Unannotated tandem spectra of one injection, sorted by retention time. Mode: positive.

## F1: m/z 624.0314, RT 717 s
125.9898=2%; 207.9794=1%; 247.9326=1%; 267.9380=1%; 287.9467=1%; 288.9360=1%; 289.9388=2%; 290.9266=2%; 311.9475=2%; 331.9545=4%; 351.9602=4%; 354.9499=1%; 371.9695=2%; 373.9639=1%; 393.9716=4%; 395.9659=1%; 411.9906=1%; 413.9719=3%; 415.9729=3%; 416.9649=1%; 435.9761=1%; 455.9892=4%; 456.9716=1%; 457.9851=2%; 475.9944=3%; 476.9935=1%; 477.9887=6%; 478.0909=1%; 496.0034=1%; 498.9808=1%; 540.0058=14%; 541.0019=3%; 558.0161=7%; 622.0276=100%; 622.2700=2%; 624.0284=3%

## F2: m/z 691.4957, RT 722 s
133.0864=9%; 148.9810=9%; 158.9641=8%; 184.0790=9%; 199.1320=10%; 205.0518=7%; 248.9963=9%; 252.1175=9%; 279.0273=7%; 285.1030=9%; 293.2490=7%; 293.8348=7%; 294.9637=7%; 303.2276=8%; 314.0420=8%; 337.1622=9%; 343.2150=8%; 351.2547=11%; 356.3260=9%; 362.7786=9%; 367.1265=7%; 373.2225=8%; 376.8911=7%; 377.2732=8%; 385.2686=7%; 407.2666=7%; 418.9014=10%; 426.1661=10%; 486.1376=7%; 520.5055=8%; 522.2847=7%; 600.3419=9%; 606.0394=7%; 647.0411=7%; 673.4818=8%; 691.4969=100%

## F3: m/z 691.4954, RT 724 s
87.0513=10%; 124.0832=9%; 135.1029=8%; 158.9644=15%; 166.0179=7%; 171.1069=10%; 188.0976=9%; 190.0409=7%; 202.9709=7%; 246.1068=8%; 249.0216=8%; 287.1307=7%; 305.9824=8%; 321.1054=8%; 327.2432=14%; 332.2640=8%; 335.1143=8%; 354.2465=8%; 375.2185=9%; 392.0915=9%; 396.3419=8%; 406.3329=9%; 408.1781=8%; 409.4843=8%; 422.4691=9%; 424.1704=14%; 429.1566=9%; 434.9205=9%; 489.1531=8%; 523.0941=9%; 535.0060=8%; 535.1924=8%; 625.9600=8%; 627.7117=9%; 647.9875=8%; 691.4980=100%

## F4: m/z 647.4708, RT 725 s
140.0637=7%; 158.9843=7%; 175.0320=7%; 185.8987=6%; 224.8491=6%; 252.2779=5%; 273.9378=7%; 277.0192=5%; 293.8419=6%; 297.0364=7%; 317.1959=6%; 321.2428=6%; 326.9773=7%; 327.2301=7%; 337.1991=6%; 339.2792=6%; 346.2417=6%; 346.2676=6%; 352.2558=10%; 383.2545=5%; 392.9580=5%; 395.1282=7%; 401.1568=7%; 402.4358=5%; 447.0946=6%; 456.7245=6%; 473.2344=5%; 481.1282=5%; 495.2876=6%; 509.1095=6%; 509.2848=6%; 537.1304=6%; 551.5577=7%; 576.2475=6%; 623.4464=5%; 647.4731=100%

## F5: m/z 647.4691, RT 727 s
162.9130=6%; 174.0706=8%; 184.0440=6%; 186.0504=7%; 188.0158=6%; 211.0641=5%; 233.9617=5%; 242.1562=6%; 273.1124=6%; 279.0640=5%; 317.0930=6%; 325.2361=7%; 344.2397=6%; 347.1815=7%; 347.2149=5%; 351.2696=8%; 354.1869=7%; 367.7821=6%; 368.2740=6%; 376.2549=6%; 377.2696=5%; 378.0576=6%; 406.3287=6%; 409.2549=7%; 455.1071=5%; 475.6586=6%; 479.2201=6%; 511.8711=6%; 512.7394=6%; 515.0014=5%; 525.7617=8%; 539.1727=5%; 587.3992=5%; 588.2715=6%; 608.0472=8%; 647.4672=100%

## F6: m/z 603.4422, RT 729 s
133.0888=6%; 184.8944=11%; 191.9142=10%; 218.0722=6%; 221.1445=6%; 232.1319=8%; 259.1154=8%; 262.1028=9%; 263.1013=6%; 273.1781=8%; 275.1628=9%; 276.2090=9%; 280.9199=7%; 295.0969=9%; 301.1379=13%; 309.1580=8%; 314.1796=7%; 319.1066=6%; 321.2407=7%; 323.2317=6%; 345.2029=8%; 347.2075=9%; 348.2379=8%; 350.9621=7%; 353.2795=6%; 363.2025=6%; 396.8762=6%; 400.9574=6%; 413.7022=6%; 416.2248=7%; 428.9323=6%; 469.2512=7%; 485.3444=8%; 502.7112=9%; 509.7820=6%; 603.4434=100%

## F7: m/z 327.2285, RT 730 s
97.0738=10%; 102.9170=9%; 107.0893=10%; 109.1032=8%; 114.0857=11%; 121.1230=9%; 131.0853=9%; 133.1072=11%; 145.1006=8%; 146.0983=7%; 148.0848=7%; 159.0770=7%; 163.1516=8%; 165.0818=10%; 177.1526=8%; 178.9724=7%; 179.1743=8%; 192.8682=7%; 208.8924=8%; 212.8584=10%; 217.8845=8%; 220.9052=12%; 227.0930=8%; 228.8758=10%; 231.8777=9%; 233.9022=9%; 238.0260=8%; 239.1037=10%; 243.9132=8%; 245.0352=16%; 275.1199=8%; 285.2710=8%; 301.1410=10%; 303.1966=7%; 311.1254=7%; 327.2281=100%

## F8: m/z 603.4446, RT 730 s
68.0968=9%; 146.9862=9%; 176.1038=10%; 228.0736=9%; 230.8859=10%; 234.9296=10%; 283.8359=11%; 293.2015=10%; 301.1397=16%; 321.1268=10%; 321.2443=18%; 325.2254=11%; 327.2346=18%; 328.2329=10%; 334.9869=9%; 337.1587=10%; 339.1801=9%; 339.2057=10%; 341.2626=8%; 351.2453=9%; 353.3831=13%; 358.9199=9%; 363.0136=12%; 379.7717=9%; 381.0162=9%; 387.9460=10%; 443.2443=10%; 447.3466=8%; 485.8921=11%; 490.3803=9%; 523.0940=8%; 531.0663=9%; 565.7549=10%; 589.1252=11%; 601.4260=10%; 603.4469=100%

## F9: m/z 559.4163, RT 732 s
141.0633=11%; 148.0750=9%; 176.0694=9%; 178.1245=10%; 195.0076=9%; 205.0632=10%; 228.9929=9%; 231.1003=11%; 233.1869=10%; 237.1067=9%; 241.0716=11%; 241.2074=8%; 247.2054=10%; 274.8198=11%; 276.2819=8%; 287.2276=10%; 301.1371=9%; 305.8083=12%; 307.8835=8%; 311.9143=11%; 313.9223=8%; 319.2628=8%; 321.0482=10%; 328.8521=8%; 334.2486=10%; 351.7332=10%; 357.1557=8%; 373.2340=9%; 397.2444=12%; 400.8896=8%; 413.0594=10%; 427.1638=9%; 471.1993=9%; 498.1222=10%; 556.5164=8%; 559.4141=100%

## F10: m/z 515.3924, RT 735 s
116.0216=10%; 119.1404=10%; 142.9464=9%; 152.0390=11%; 181.0923=11%; 183.0691=13%; 185.0918=10%; 212.9511=12%; 222.9097=10%; 226.0457=10%; 236.1711=10%; 237.0058=10%; 238.8854=12%; 239.2265=10%; 255.1026=12%; 258.9394=12%; 291.0272=12%; 304.9993=8%; 309.0636=10%; 311.9041=9%; 314.1901=10%; 315.1950=10%; 321.9785=8%; 327.2200=9%; 328.1101=12%; 345.2506=13%; 361.1526=8%; 373.2495=9%; 378.0381=10%; 402.7664=10%; 413.1404=10%; 414.0338=8%; 421.1377=14%; 447.8257=10%; 473.1512=8%; 515.3908=100%

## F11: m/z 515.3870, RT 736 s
109.1064=12%; 117.9556=12%; 153.0173=9%; 163.1121=8%; 164.9144=8%; 184.0236=8%; 193.0902=13%; 207.0503=9%; 209.1004=10%; 211.0739=8%; 218.0704=8%; 223.1292=10%; 237.1447=10%; 242.1232=8%; 263.1346=9%; 275.2540=12%; 275.2791=8%; 277.9404=12%; 301.8181=9%; 305.2430=8%; 309.1624=11%; 315.1571=9%; 320.0918=8%; 325.2047=8%; 329.7405=10%; 345.9834=10%; 349.2335=8%; 368.0420=8%; 378.3327=9%; 417.2317=11%; 464.1288=9%; 471.3811=11%; 483.8089=11%; 513.1312=8%; 513.3509=8%; 515.3857=100%

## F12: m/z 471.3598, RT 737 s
140.0689=10%; 140.8970=7%; 171.1105=10%; 183.1106=11%; 184.8902=8%; 187.0085=12%; 187.0642=7%; 201.0142=7%; 210.9469=9%; 219.0401=8%; 226.0947=9%; 229.0512=7%; 240.9956=7%; 251.0387=8%; 253.0822=9%; 256.0825=10%; 283.2578=7%; 301.2313=7%; 303.8416=9%; 307.1021=8%; 330.1376=9%; 331.1352=8%; 339.1479=8%; 349.8652=8%; 353.8997=7%; 363.1014=7%; 363.3363=7%; 381.1681=7%; 386.8003=10%; 411.2040=8%; 428.8340=8%; 430.1399=7%; 434.7404=8%; 436.9190=7%; 469.2688=7%; 471.3620=100%

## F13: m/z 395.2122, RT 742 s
98.9570=20%; 116.9682=20%; 126.9634=25%; 130.9944=40%; 142.9950=21%; 145.0107=21%; 153.0164=27%; 155.0304=29%; 156.9736=36%; 158.9896=46%; 160.9834=24%; 162.9837=20%; 169.0291=22%; 170.9886=49%; 173.0051=63%; 174.9842=100%; 175.9910=23%; 176.9796=32%; 176.9991=19%; 184.9789=36%; 185.0057=43%; 186.9735=35%; 186.9964=23%; 187.0173=18%; 188.9990=40%; 190.9962=20%; 191.0127=36%; 195.0618=20%; 198.9953=21%; 199.0195=21%; 255.0796=20%; 311.1599=21%; 313.1570=27%; 315.1519=29%; 331.1632=28%; 349.1810=21%

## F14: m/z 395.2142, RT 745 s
116.9798=39%; 126.9625=23%; 152.9928=24%; 153.0158=27%; 156.9760=39%; 157.0106=29%; 158.9914=66%; 160.9852=44%; 167.0323=34%; 169.0072=20%; 170.9917=53%; 172.9858=57%; 173.0072=51%; 174.9861=100%; 175.9898=23%; 176.9805=37%; 177.0005=50%; 181.0497=31%; 184.9815=29%; 185.0076=65%; 186.0058=24%; 187.0003=22%; 187.0224=24%; 189.0015=42%; 190.9970=29%; 198.9956=64%; 199.0198=38%; 203.0173=39%; 209.0809=20%; 229.0669=23%; 251.0498=20%; 313.1617=36%; 329.1650=22%; 331.1700=21%; 347.1866=20%; 349.1761=22%

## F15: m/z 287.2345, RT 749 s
48.9080=10%; 95.0822=13%; 107.0858=15%; 108.0868=9%; 109.1193=10%; 110.1016=10%; 115.0533=10%; 116.9716=10%; 119.0853=10%; 145.0971=11%; 147.1145=15%; 151.1085=12%; 158.0151=9%; 159.1171=15%; 161.0943=12%; 163.1483=14%; 165.1296=10%; 173.1302=29%; 174.1407=9%; 174.9917=15%; 178.0206=10%; 187.1475=16%; 201.0522=14%; 205.0937=9%; 213.2027=10%; 215.1775=13%; 227.1399=9%; 227.1759=13%; 231.1492=9%; 238.8691=13%; 244.2066=11%; 258.9032=10%; 269.0662=11%; 269.2297=13%; 285.2207=13%; 287.2350=100%

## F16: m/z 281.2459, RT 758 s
106.0701=10%; 106.9769=11%; 111.0800=13%; 121.0275=20%; 121.0976=11%; 124.9657=10%; 128.0599=9%; 133.1068=9%; 134.0921=9%; 135.1154=9%; 139.9203=8%; 140.9473=8%; 147.1160=11%; 149.0229=100%; 149.1290=10%; 150.0239=12%; 151.0356=14%; 156.8854=10%; 158.1128=13%; 167.9953=9%; 179.1776=10%; 183.0768=11%; 187.1332=11%; 192.9422=9%; 196.1290=13%; 199.8672=8%; 200.8604=12%; 201.0464=9%; 205.0997=9%; 209.0987=11%; 219.1238=8%; 229.9017=9%; 242.1030=12%; 243.2115=9%; 257.1570=9%; 279.2059=8%

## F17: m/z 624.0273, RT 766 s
204.9683=1%; 227.9203=1%; 243.9347=1%; 244.9221=1%; 245.9376=2%; 268.9286=1%; 269.9326=1%; 274.9292=1%; 287.9399=2%; 289.9385=2%; 311.9509=1%; 331.9444=2%; 332.9404=1%; 333.9524=1%; 349.9547=1%; 351.9566=3%; 352.9385=1%; 353.9500=2%; 373.9604=1%; 393.9640=3%; 395.9630=1%; 411.9779=2%; 413.9691=2%; 415.9655=2%; 455.9814=4%; 475.9849=4%; 477.9794=6%; 495.9875=2%; 537.9935=1%; 540.0001=12%; 541.0039=2%; 558.0085=6%; 559.0069=2%; 621.9113=1%; 622.0207=100%; 624.0316=4%

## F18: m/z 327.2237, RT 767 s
67.9104=9%; 98.8783=8%; 100.9565=7%; 107.0802=7%; 128.9571=7%; 131.0012=9%; 137.0203=7%; 143.0795=9%; 149.1266=16%; 150.0650=7%; 154.1318=7%; 158.9915=7%; 172.9863=8%; 191.8752=7%; 195.8605=9%; 201.8984=7%; 209.1906=8%; 210.8902=8%; 221.9071=8%; 224.9435=9%; 228.7847=9%; 228.9230=10%; 233.8979=15%; 235.2395=7%; 237.9453=12%; 243.8746=13%; 244.8910=8%; 263.0324=7%; 263.8874=8%; 266.1850=7%; 281.2284=7%; 283.1684=7%; 306.9026=9%; 325.1410=8%; 325.2074=16%; 327.2227=100%

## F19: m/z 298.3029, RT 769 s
102.0882=6%; 103.0512=6%; 107.0830=8%; 121.9467=6%; 123.1195=5%; 124.0852=7%; 130.1219=6%; 133.0977=14%; 142.0705=6%; 144.1392=5%; 145.1169=6%; 162.9070=6%; 171.1139=7%; 173.0068=6%; 173.1611=8%; 175.1073=5%; 194.1031=5%; 197.1278=6%; 204.8630=6%; 213.8705=6%; 214.1118=6%; 214.2020=6%; 215.8867=13%; 216.8867=6%; 221.8917=7%; 223.8690=5%; 225.1637=6%; 228.8863=6%; 233.8991=6%; 235.8887=7%; 255.2756=7%; 258.1865=6%; 258.2408=6%; 295.1493=6%; 296.1884=6%; 298.3042=100%

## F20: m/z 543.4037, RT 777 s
146.9647=6%; 184.8832=6%; 185.9578=8%; 194.9713=7%; 231.0810=6%; 259.1104=6%; 263.1157=8%; 265.8407=6%; 274.0836=8%; 281.0710=6%; 289.1437=10%; 301.1450=6%; 302.1531=7%; 307.9402=6%; 324.1621=6%; 327.7399=11%; 341.1967=7%; 342.1815=6%; 347.2744=6%; 356.0861=10%; 405.1748=8%; 426.6906=6%; 427.3190=6%; 427.6942=9%; 430.2830=6%; 436.9879=6%; 437.0669=6%; 440.9943=6%; 460.0504=6%; 504.3056=6%; 505.0602=8%; 527.0582=6%; 529.4429=6%; 539.2203=6%; 541.2971=12%; 543.4070=100%

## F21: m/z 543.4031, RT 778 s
116.9595=9%; 136.9552=11%; 160.9119=10%; 187.0105=9%; 189.0356=9%; 197.0775=9%; 214.9559=8%; 214.9821=7%; 219.1317=8%; 225.0957=10%; 234.0784=8%; 260.1218=8%; 264.9431=8%; 267.1542=8%; 287.1670=8%; 289.1385=9%; 298.3018=7%; 301.1201=9%; 314.1654=10%; 316.1273=8%; 321.1728=8%; 339.0002=10%; 340.1906=8%; 343.2162=9%; 345.2255=9%; 401.1508=9%; 402.3580=7%; 407.3091=8%; 413.2558=11%; 416.7056=8%; 420.2228=9%; 431.2551=8%; 441.1059=11%; 483.3027=8%; 485.3981=8%; 543.3996=100%

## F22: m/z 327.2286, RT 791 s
95.0978=9%; 107.0612=9%; 119.0924=12%; 128.9815=10%; 132.0382=9%; 135.1146=24%; 136.1187=9%; 139.1103=16%; 149.0729=13%; 151.1160=11%; 160.9245=12%; 165.1120=9%; 195.0824=12%; 199.1680=10%; 233.8973=11%; 242.1926=11%; 243.8852=9%; 247.2444=14%; 251.2088=9%; 256.2617=59%; 256.3168=11%; 257.2663=12%; 258.2675=9%; 261.9413=9%; 266.2601=9%; 267.1463=11%; 271.1901=9%; 283.2274=9%; 284.3041=12%; 285.2784=45%; 286.2763=14%; 299.0704=10%; 300.7744=9%; 315.7768=9%; 325.2185=10%; 327.2281=100%

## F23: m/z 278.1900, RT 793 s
97.9400=7%; 106.0711=7%; 108.0538=6%; 121.0274=6%; 133.0966=6%; 143.0710=6%; 149.0239=100%; 149.1006=7%; 150.0274=7%; 150.0540=10%; 155.0881=12%; 157.0911=9%; 158.0717=6%; 166.1316=7%; 167.0285=8%; 170.0565=10%; 172.1052=7%; 176.1551=6%; 179.0823=6%; 179.1036=8%; 183.1158=6%; 185.1066=6%; 186.1288=15%; 191.0934=6%; 192.1717=7%; 197.1356=6%; 203.0858=14%; 204.0923=7%; 206.1025=7%; 207.1822=6%; 218.1119=5%; 234.1292=8%; 235.1468=7%; 249.1562=19%; 263.0773=8%; 278.1879=22%

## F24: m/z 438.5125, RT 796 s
115.0611=7%; 126.9728=7%; 140.0748=16%; 149.0967=8%; 154.0152=7%; 154.0572=6%; 157.0844=8%; 171.0932=6%; 179.1035=8%; 185.1267=7%; 187.0083=6%; 189.0116=6%; 190.0706=6%; 197.1369=6%; 198.2297=5%; 199.2020=6%; 201.0580=6%; 256.9129=6%; 265.2570=5%; 275.1240=7%; 285.1612=6%; 296.1302=6%; 313.1566=5%; 324.2133=7%; 328.1947=7%; 333.1978=5%; 341.0772=6%; 349.9818=6%; 353.1161=5%; 363.4439=8%; 395.2650=6%; 415.3080=6%; 418.3029=6%; 424.3373=6%; 435.4483=6%; 438.5146=100%

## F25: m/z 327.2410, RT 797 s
95.0843=8%; 103.0883=8%; 109.1045=10%; 115.9704=7%; 116.9808=7%; 119.0950=9%; 122.1272=9%; 124.0923=7%; 130.0999=11%; 133.0044=9%; 133.9857=7%; 144.1403=8%; 164.1597=8%; 167.1530=7%; 177.1751=8%; 179.1784=7%; 189.1175=9%; 201.1870=7%; 205.1992=7%; 215.8968=10%; 217.8914=11%; 220.8752=9%; 228.9055=7%; 234.9202=9%; 243.1191=7%; 243.8978=13%; 244.8920=7%; 251.9189=8%; 256.2729=18%; 257.2750=10%; 262.9115=7%; 279.9153=8%; 285.2886=11%; 303.3008=12%; 325.2267=12%; 327.2405=100%

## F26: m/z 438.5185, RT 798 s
117.9611=6%; 123.1221=6%; 140.0695=10%; 141.0003=6%; 149.0231=6%; 151.1540=6%; 166.0113=6%; 174.9964=11%; 175.0332=5%; 183.0761=5%; 184.9177=6%; 187.1164=5%; 189.0121=7%; 198.1395=6%; 201.0545=6%; 206.9512=6%; 211.1588=5%; 228.0432=7%; 237.1955=6%; 243.2958=5%; 249.0655=6%; 266.2969=6%; 269.0775=6%; 286.1319=6%; 315.1683=6%; 326.2008=6%; 331.1795=5%; 337.1606=6%; 338.3807=6%; 355.9871=5%; 363.1902=6%; 378.3074=6%; 383.2533=5%; 390.2074=7%; 401.2235=9%; 438.5174=100%

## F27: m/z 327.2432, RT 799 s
103.0767=7%; 111.0874=8%; 114.1035=7%; 115.9754=6%; 137.0613=8%; 142.1244=7%; 144.1532=10%; 145.1070=9%; 152.1537=8%; 155.1078=7%; 163.1588=9%; 165.1203=8%; 175.1185=7%; 175.1553=7%; 189.1680=7%; 191.9972=8%; 205.2005=8%; 210.8890=7%; 210.9145=8%; 215.1521=7%; 217.8912=9%; 220.8796=7%; 222.8727=7%; 228.9017=7%; 232.8750=8%; 238.8896=8%; 243.8938=15%; 244.9092=7%; 256.2755=15%; 261.9040=7%; 273.1607=8%; 284.3040=17%; 286.2839=7%; 288.0873=7%; 325.2265=13%; 327.2428=100%

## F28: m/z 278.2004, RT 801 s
92.0603=10%; 103.0627=11%; 107.0909=10%; 109.1080=9%; 117.0757=13%; 120.0848=11%; 121.0343=10%; 128.0738=13%; 135.0857=10%; 135.9303=10%; 137.1032=10%; 145.1022=12%; 147.0867=11%; 148.8664=11%; 149.0287=100%; 149.0639=14%; 150.0336=20%; 155.0186=9%; 162.0485=10%; 167.8795=12%; 175.1658=11%; 191.0908=10%; 200.1529=18%; 201.0598=13%; 205.0995=9%; 223.9031=10%; 230.1353=10%; 233.1394=10%; 233.1852=9%; 234.1394=25%; 235.1361=9%; 236.1511=13%; 248.1581=12%; 249.1642=26%; 262.1687=9%; 278.2004=28%

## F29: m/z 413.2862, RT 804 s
121.1027=8%; 136.0238=8%; 145.1077=6%; 147.1237=8%; 149.0491=10%; 153.1294=7%; 171.0149=14%; 171.8624=8%; 184.0775=6%; 185.8970=6%; 189.0228=40%; 190.0293=19%; 191.1068=7%; 215.0467=7%; 241.1330=7%; 243.9036=6%; 247.0303=7%; 247.0741=7%; 253.9261=6%; 275.0841=8%; 284.1180=7%; 284.8455=6%; 301.1534=100%; 302.1653=9%; 303.1597=7%; 323.1727=8%; 345.2237=7%; 355.2040=8%; 366.3895=7%; 367.2021=7%; 371.2143=6%; 395.1475=6%; 410.4930=6%; 411.2279=7%; 411.3266=8%; 413.2860=92%

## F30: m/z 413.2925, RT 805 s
93.9736=5%; 129.1416=8%; 134.0716=5%; 135.0516=5%; 147.1163=4%; 159.0622=5%; 169.0647=5%; 171.0193=18%; 178.0622=6%; 183.0569=5%; 189.0294=22%; 190.0306=5%; 204.9913=5%; 205.0909=5%; 215.1142=5%; 219.1269=8%; 231.2273=7%; 242.2975=5%; 249.0566=6%; 253.1198=6%; 257.2287=5%; 265.2250=5%; 288.1708=5%; 290.3345=5%; 293.7383=5%; 301.1594=73%; 302.1611=8%; 303.1783=5%; 306.2665=4%; 308.1654=5%; 318.1092=5%; 333.0070=5%; 343.2044=5%; 365.1841=5%; 365.3285=5%; 413.2912=100%

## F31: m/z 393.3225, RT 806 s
58.9467=1%; 98.8806=1%; 105.0419=1%; 121.0362=2%; 128.9745=2%; 137.0665=1%; 144.1371=1%; 144.9937=1%; 148.0847=1%; 149.0327=100%; 150.0357=11%; 151.0350=4%; 161.9912=1%; 167.0417=3%; 168.0479=2%; 173.0223=2%; 181.0641=1%; 184.0884=2%; 185.0227=1%; 187.0380=1%; 199.0123=1%; 209.0957=1%; 217.2038=1%; 221.0940=1%; 224.1726=1%; 227.0569=1%; 247.2529=1%; 297.1310=1%; 305.1544=1%; 311.8999=1%; 323.1528=1%; 338.1925=1%; 348.3126=1%; 367.1357=2%; 391.2758=1%; 393.3219=10%

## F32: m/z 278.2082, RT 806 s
91.0618=10%; 105.0769=18%; 109.1124=13%; 122.0427=12%; 131.1189=14%; 136.0978=11%; 147.0681=12%; 149.0330=100%; 150.0373=23%; 158.1060=14%; 160.0892=10%; 165.9800=12%; 171.0088=11%; 172.1205=17%; 179.1179=10%; 184.9011=10%; 185.1445=10%; 186.1417=19%; 191.0946=20%; 193.1045=11%; 200.1591=11%; 204.1089=13%; 217.1218=10%; 220.1377=10%; 220.8960=13%; 222.1860=14%; 233.1385=27%; 234.1452=16%; 236.1408=13%; 248.1540=13%; 249.1641=16%; 255.0463=11%; 259.2219=11%; 262.1232=11%; 262.1682=10%; 278.2069=16%

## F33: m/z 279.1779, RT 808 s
105.0762=10%; 108.0651=5%; 121.0378=4%; 131.0972=6%; 134.1035=6%; 145.0968=4%; 147.1305=6%; 148.9192=5%; 149.0334=100%; 150.0370=10%; 150.0737=5%; 151.0347=5%; 154.0914=5%; 158.1044=5%; 165.0810=5%; 167.0445=7%; 172.1236=5%; 173.0647=5%; 175.1183=5%; 179.0544=6%; 185.8824=5%; 186.1414=5%; 191.1044=5%; 192.0989=5%; 192.8851=5%; 193.1254=4%; 194.1073=5%; 200.1519=5%; 203.9469=5%; 221.1335=5%; 228.0992=5%; 234.1443=9%; 248.1622=7%; 249.1681=8%; 262.1812=5%; 277.2648=5%

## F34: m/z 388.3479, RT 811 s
107.0923=12%; 121.0404=8%; 126.9791=8%; 128.8338=8%; 132.0553=11%; 138.9971=10%; 149.0342=100%; 151.1916=11%; 163.1564=9%; 164.1635=11%; 167.0551=13%; 167.0952=8%; 169.9906=10%; 172.1016=11%; 188.9253=13%; 191.1641=8%; 221.2443=13%; 230.2184=11%; 235.1655=11%; 247.1134=11%; 247.2682=8%; 253.9298=9%; 260.1664=14%; 282.2523=9%; 294.1642=10%; 300.2159=12%; 303.1817=9%; 304.8176=10%; 340.8004=9%; 342.3456=8%; 345.1629=9%; 349.1703=11%; 354.8499=8%; 367.2615=9%; 373.1937=16%; 388.3459=9%

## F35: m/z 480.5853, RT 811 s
96.0693=19%; 107.0944=25%; 110.1167=17%; 137.1449=25%; 139.0838=18%; 140.0749=19%; 160.9927=17%; 163.0904=19%; 168.1632=16%; 178.1623=22%; 193.1066=19%; 228.1991=18%; 229.1851=20%; 240.9328=17%; 251.0807=19%; 254.8619=25%; 255.1571=17%; 285.0679=20%; 292.1391=24%; 309.1051=22%; 310.9984=19%; 315.2051=17%; 315.2539=26%; 316.0174=19%; 326.3769=17%; 347.1378=20%; 353.1411=18%; 368.4548=18%; 421.1822=18%; 423.2289=17%; 433.3505=19%; 440.2867=18%; 441.3217=20%; 473.0454=22%; 478.3153=20%; 480.5869=100%

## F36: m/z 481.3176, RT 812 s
101.0913=14%; 162.9170=7%; 180.8005=9%; 183.1279=10%; 195.0246=9%; 198.1489=8%; 213.1782=9%; 215.0805=9%; 219.1547=9%; 259.1562=8%; 268.1938=8%; 283.1365=9%; 306.2997=7%; 311.2632=8%; 313.0614=13%; 325.2055=9%; 331.1652=9%; 334.1635=7%; 341.1180=10%; 343.2448=12%; 347.3322=8%; 348.1996=7%; 351.2963=9%; 363.2819=8%; 373.1840=7%; 381.2369=7%; 401.2647=7%; 413.2790=10%; 423.1612=9%; 429.0123=8%; 433.3629=9%; 442.8323=9%; 463.4252=8%; 469.0092=7%; 479.2847=10%; 481.3181=100%

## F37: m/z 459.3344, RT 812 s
111.0924=12%; 122.1137=10%; 145.0271=12%; 147.1267=9%; 158.9722=9%; 159.0294=14%; 160.0374=9%; 173.0617=10%; 174.9680=9%; 182.8967=8%; 190.9131=9%; 209.0969=10%; 210.0091=9%; 221.1189=9%; 233.1102=9%; 233.1490=9%; 235.0695=54%; 236.0736=10%; 237.0870=10%; 245.1709=8%; 253.2131=10%; 255.0796=10%; 266.9095=11%; 291.1352=100%; 292.1364=30%; 303.0694=9%; 339.2331=8%; 347.2010=65%; 348.2033=44%; 378.2546=11%; 403.2664=18%; 418.0734=9%; 419.9333=10%; 443.1545=9%; 456.3744=10%; 457.3432=18%

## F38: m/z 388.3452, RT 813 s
67.9361=10%; 107.0568=9%; 121.0332=9%; 149.0340=100%; 150.0856=11%; 159.0832=11%; 161.1130=9%; 165.0118=9%; 184.8998=10%; 184.9914=9%; 185.1402=10%; 206.9810=9%; 211.1629=9%; 223.0236=9%; 226.1246=10%; 243.0435=10%; 245.2487=9%; 247.1825=9%; 249.0895=11%; 251.2368=11%; 253.0865=9%; 266.9419=11%; 273.0924=11%; 274.8099=10%; 275.1725=9%; 276.0800=10%; 282.1072=9%; 285.2174=10%; 299.2197=9%; 329.2796=11%; 331.1073=9%; 340.2301=11%; 344.3416=10%; 347.1433=10%; 347.3137=9%; 388.3400=12%

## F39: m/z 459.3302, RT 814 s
133.0623=13%; 133.9466=14%; 160.0909=13%; 162.9165=12%; 183.0532=15%; 198.1131=19%; 199.0318=14%; 206.1187=15%; 213.7711=15%; 216.0382=14%; 230.9238=13%; 231.1625=18%; 235.0661=100%; 241.8768=12%; 263.2589=20%; 291.1296=86%; 293.1339=13%; 304.2574=18%; 321.2884=15%; 327.2410=26%; 337.1861=12%; 337.2445=18%; 343.2541=15%; 347.1982=60%; 348.1974=19%; 349.1978=13%; 357.2223=14%; 366.2465=14%; 390.2708=12%; 395.2344=19%; 411.3409=16%; 416.4079=20%; 431.7831=13%; 441.1973=14%; 443.2707=15%; 456.3653=22%

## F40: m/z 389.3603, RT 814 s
85.0191=8%; 89.9983=8%; 121.0339=8%; 133.0371=7%; 137.8791=8%; 140.1337=6%; 149.0319=100%; 150.0338=12%; 155.0532=7%; 167.0424=12%; 184.9271=6%; 186.0370=6%; 187.1612=7%; 189.1735=6%; 194.1212=8%; 203.0936=7%; 213.9513=8%; 214.0124=7%; 225.0621=7%; 234.9436=6%; 257.1953=7%; 267.0753=6%; 272.1899=7%; 273.1615=7%; 291.1226=6%; 301.2000=7%; 303.3324=6%; 317.1154=7%; 328.1442=8%; 331.1939=6%; 343.1804=7%; 343.2430=8%; 345.1481=7%; 349.2090=8%; 353.1986=6%; 384.9016=6%

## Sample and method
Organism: Homo sapiens
Acquired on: maXis
Preparation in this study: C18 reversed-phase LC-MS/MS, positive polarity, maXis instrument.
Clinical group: inflammatory bowel disease
Material: stool
Method: C18 LC-MS/MS, positive mode, maXis
Study: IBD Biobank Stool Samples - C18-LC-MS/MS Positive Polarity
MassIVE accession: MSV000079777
